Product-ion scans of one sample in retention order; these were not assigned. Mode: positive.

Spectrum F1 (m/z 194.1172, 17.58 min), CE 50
135.044 <1000>
194.117 <542>
58.065 <382>
107.049 <187>
133.174 <78>

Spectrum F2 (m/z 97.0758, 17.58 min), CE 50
97.076 <1000>
63.371 <98>

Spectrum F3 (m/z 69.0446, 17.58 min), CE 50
69.045 <1000>
65.151 <122>
51.247 <122>
61.111 <115>

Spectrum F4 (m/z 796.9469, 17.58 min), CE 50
339.168 <1000>
267.381 <959>
150.504 <889>
87.752 <880>

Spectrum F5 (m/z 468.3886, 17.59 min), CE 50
77.400 <1000>
167.036 <953>
53.940 <866>
117.405 <819>
51.134 <809>

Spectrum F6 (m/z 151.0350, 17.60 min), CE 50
45.034 <1000>
128.019 <655>
82.014 <573>
110.009 <456>
68.982 <401>
151.035 <338>
98.040 <300>
42.034 <285>
55.973 <283>

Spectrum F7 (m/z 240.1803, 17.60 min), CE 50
155.290 <1000>
94.709 <996>
106.689 <875>
55.990 <854>
71.492 <829>
61.290 <818>
62.074 <799>

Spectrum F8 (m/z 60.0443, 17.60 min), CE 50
60.044 <1000>
43.018 <340>
42.034 <23>

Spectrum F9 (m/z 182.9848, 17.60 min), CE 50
154.644 <1000>
69.172 <841>
122.946 <728>
52.227 <719>
121.763 <681>

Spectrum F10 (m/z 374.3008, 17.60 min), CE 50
94.252 <1000>
68.128 <803>
236.563 <795>
171.279 <787>
324.203 <785>
120.990 <719>
107.757 <713>
73.285 <708>

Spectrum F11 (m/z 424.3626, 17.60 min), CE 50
70.907 <1000>
176.016 <839>
89.923 <829>
205.050 <796>

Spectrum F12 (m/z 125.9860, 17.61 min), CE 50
108.044 <1000>
44.603 <541>
86.905 <487>

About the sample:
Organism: Homo sapiens (uninfected)
Instrument: Thermo Orbitrap Exploris 240
Sample: time: 8 h; health: uninfected; dose: 41 µM; material: red blood cells; chromatography: HILIC; Atlantis Premier BEH Z-HILIC (100 x 2.1mm, 1.7um)
Title: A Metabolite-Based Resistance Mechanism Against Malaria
